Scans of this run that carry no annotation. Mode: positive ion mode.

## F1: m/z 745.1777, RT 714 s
| Ion m/z | RelativeIntensity |
| --- | --- |
| 117.0956 | 4 |
| 380.2451 | 5 |
| 389.2511 | 4 |
| 409.2682 | 9 |
| 438.2880 | 8 |
| 438.7898 | 4 |
| 447.2929 | 6 |
| 467.3088 | 9 |
| 467.8130 | 5 |
| 496.3311 | 8 |
| 496.8307 | 4 |
| 505.3321 | 4 |
| 525.3491 | 4 |
| 554.3712 | 6 |
| 621.4175 | 7 |
| 679.4584 | 5 |
| 725.4950 | 14 |
| 725.8307 | 15 |
| 726.1664 | 9 |
| 726.4958 | 4 |
| 737.4985 | 7 |
| 745.1786 | 100 |

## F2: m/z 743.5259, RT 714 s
| Ion m/z | RelativeIntensity |
| --- | --- |
| 117.0945 | 23 |
| 175.1364 | 26 |
| 380.2458 | 25 |
| 389.2508 | 24 |
| 409.2672 | 38 |
| 438.2885 | 39 |
| 447.2920 | 40 |
| 467.3092 | 39 |
| 496.3295 | 33 |
| 505.3341 | 33 |
| 525.3483 | 31 |
| 563.3735 | 23 |
| 621.4171 | 35 |
| 679.4565 | 37 |
| 725.4949 | 49 |
| 725.8307 | 54 |
| 737.4987 | 33 |
| 740.1738 | 68 |
| 740.5053 | 100 |
| 740.8398 | 71 |
| 741.1759 | 32 |
| 741.5084 | 26 |

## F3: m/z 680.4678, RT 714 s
| Ion m/z | RelativeIntensity |
| --- | --- |
| 117.0949 | 18 |
| 352.2155 | 16 |
| 389.2503 | 18 |
| 402.2603 | 19 |
| 417.2608 | 31 |
| 446.2831 | 18 |
| 460.2968 | 22 |
| 467.3107 | 22 |
| 504.3225 | 17 |
| 526.3417 | 20 |
| 533.8467 | 21 |
| 569.3770 | 26 |
| 621.4072 | 18 |
| 627.4172 | 17 |
| 677.4067 | 100 |
| 677.9507 | 38 |
| 678.2031 | 57 |
| 678.4103 | 32 |
| 678.4509 | 44 |
| 678.7028 | 29 |
| 678.9450 | 16 |
| 680.4594 | 27 |

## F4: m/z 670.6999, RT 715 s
| Ion m/z | RelativeIntensity |
| --- | --- |
| 226.9529 | 4 |
| 374.2307 | 3 |
| 388.2411 | 4 |
| 410.2606 | 4 |
| 417.2652 | 4 |
| 439.2846 | 5 |
| 446.2874 | 4 |
| 460.3083 | 4 |
| 461.2920 | 4 |
| 475.3062 | 4 |
| 504.3302 | 5 |
| 526.3406 | 5 |
| 533.3505 | 4 |
| 562.3678 | 6 |
| 656.1894 | 4 |
| 656.4453 | 3 |
| 666.9514 | 5 |
| 667.1949 | 23 |
| 667.4457 | 25 |
| 667.6954 | 15 |
| 667.9445 | 6 |
| 670.7007 | 100 |

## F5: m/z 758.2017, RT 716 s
| Ion m/z | RelativeIntensity |
| --- | --- |
| 117.0949 | 83 |
| 175.1363 | 71 |
| 380.2459 | 66 |
| 402.2624 | 65 |
| 409.2682 | 82 |
| 431.2789 | 99 |
| 433.2808 | 63 |
| 438.2891 | 96 |
| 447.2920 | 77 |
| 460.3028 | 90 |
| 467.3092 | 100 |
| 489.3198 | 98 |
| 489.8217 | 59 |
| 496.3310 | 80 |
| 505.3337 | 63 |
| 518.3418 | 75 |
| 547.3641 | 74 |
| 607.4008 | 57 |
| 621.4180 | 67 |
| 679.4559 | 81 |
| 723.4818 | 60 |
| 737.4998 | 61 |

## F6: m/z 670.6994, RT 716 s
| Ion m/z | RelativeIntensity |
| --- | --- |
| 99.0866 | 4 |
| 133.0900 | 4 |
| 388.2421 | 4 |
| 417.2668 | 4 |
| 424.2734 | 4 |
| 446.2835 | 4 |
| 453.2961 | 4 |
| 468.3049 | 5 |
| 475.3059 | 6 |
| 482.3122 | 5 |
| 490.3067 | 3 |
| 511.3344 | 4 |
| 526.3466 | 5 |
| 540.3531 | 4 |
| 555.3622 | 3 |
| 591.3913 | 4 |
| 656.4302 | 4 |
| 667.1957 | 10 |
| 667.4467 | 9 |
| 667.6957 | 11 |
| 667.9572 | 4 |
| 670.6990 | 100 |

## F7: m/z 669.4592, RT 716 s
| Ion m/z | RelativeIntensity |
| --- | --- |
| 158.9682 | 27 |
| 175.1368 | 18 |
| 226.9549 | 48 |
| 388.2480 | 14 |
| 424.2717 | 15 |
| 438.2859 | 16 |
| 439.2801 | 14 |
| 449.2750 | 15 |
| 475.3075 | 15 |
| 497.3222 | 16 |
| 540.3579 | 15 |
| 591.3788 | 15 |
| 598.4011 | 17 |
| 665.9568 | 15 |
| 666.2082 | 44 |
| 666.4493 | 37 |
| 666.6995 | 24 |
| 666.9420 | 62 |
| 667.1962 | 100 |
| 667.4427 | 84 |
| 667.6956 | 51 |
| 667.9380 | 16 |

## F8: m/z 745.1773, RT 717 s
| Ion m/z | RelativeIntensity |
| --- | --- |
| 117.0949 | 5 |
| 175.1362 | 4 |
| 380.2469 | 5 |
| 389.2501 | 5 |
| 409.2691 | 7 |
| 438.2877 | 9 |
| 438.7905 | 4 |
| 447.2932 | 7 |
| 467.3095 | 9 |
| 467.8107 | 5 |
| 496.3300 | 8 |
| 496.8327 | 4 |
| 505.3341 | 5 |
| 525.3503 | 5 |
| 525.8534 | 4 |
| 554.3711 | 5 |
| 563.3742 | 4 |
| 621.4160 | 4 |
| 679.4572 | 6 |
| 725.4962 | 4 |
| 737.4994 | 6 |
| 745.1774 | 100 |

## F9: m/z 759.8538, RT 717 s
| Ion m/z | RelativeIntensity |
| --- | --- |
| 117.0955 | 4 |
| 175.1357 | 3 |
| 380.2486 | 3 |
| 389.2497 | 3 |
| 402.2585 | 3 |
| 409.2678 | 4 |
| 431.2802 | 4 |
| 433.2776 | 3 |
| 438.2880 | 5 |
| 447.2944 | 3 |
| 460.3011 | 4 |
| 467.3084 | 3 |
| 489.3213 | 5 |
| 496.3294 | 3 |
| 505.3334 | 2 |
| 518.3424 | 4 |
| 525.3503 | 3 |
| 547.3652 | 2 |
| 679.4554 | 3 |
| 723.4814 | 3 |
| 737.4990 | 4 |
| 759.8531 | 100 |

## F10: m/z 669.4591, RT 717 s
| Ion m/z | RelativeIntensity |
| --- | --- |
| 117.0966 | 19 |
| 158.9684 | 30 |
| 175.1355 | 20 |
| 226.9526 | 55 |
| 409.2694 | 18 |
| 424.2806 | 17 |
| 490.3133 | 22 |
| 504.3246 | 23 |
| 555.3669 | 18 |
| 562.8655 | 17 |
| 563.3679 | 17 |
| 569.3812 | 19 |
| 627.4180 | 22 |
| 637.4144 | 18 |
| 665.9558 | 23 |
| 666.2046 | 39 |
| 666.4496 | 36 |
| 666.7086 | 38 |
| 666.9395 | 49 |
| 667.1964 | 100 |
| 667.4396 | 58 |
| 667.6971 | 30 |

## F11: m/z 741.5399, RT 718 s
| Ion m/z | RelativeIntensity |
| --- | --- |
| 117.0950 | 49 |
| 186.1274 | 43 |
| 380.2473 | 61 |
| 389.2519 | 57 |
| 409.2681 | 82 |
| 409.7697 | 38 |
| 438.2894 | 100 |
| 438.7907 | 56 |
| 447.2928 | 79 |
| 467.3093 | 99 |
| 467.8092 | 54 |
| 496.3301 | 90 |
| 496.8317 | 51 |
| 505.3331 | 59 |
| 525.3515 | 74 |
| 525.8535 | 38 |
| 554.3713 | 54 |
| 563.3761 | 53 |
| 583.3925 | 43 |
| 621.4173 | 61 |
| 679.4578 | 65 |
| 737.5005 | 83 |

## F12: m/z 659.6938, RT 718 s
| Ion m/z | RelativeIntensity |
| --- | --- |
| 117.0955 | 4 |
| 226.9536 | 5 |
| 333.1956 | 4 |
| 381.2333 | 4 |
| 446.2793 | 5 |
| 468.2969 | 5 |
| 482.3184 | 6 |
| 497.3201 | 5 |
| 504.3249 | 5 |
| 525.3465 | 5 |
| 526.3382 | 5 |
| 533.3461 | 4 |
| 555.3574 | 5 |
| 562.3686 | 5 |
| 593.3814 | 4 |
| 598.4000 | 5 |
| 655.9341 | 5 |
| 656.1890 | 35 |
| 656.4370 | 29 |
| 656.6877 | 17 |
| 656.9387 | 11 |
| 659.6952 | 100 |

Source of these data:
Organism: Mus musculus
Acquired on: impact
This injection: infection phase: post; extract: 50% methanol; latitude and longitude as deposited: 32.84 N, 117.26 W; treatment: uninfected control; method: LC-MS C18 positive ESI, maXis Impact; health: healthy; time: day 3 post-infection; material: feces
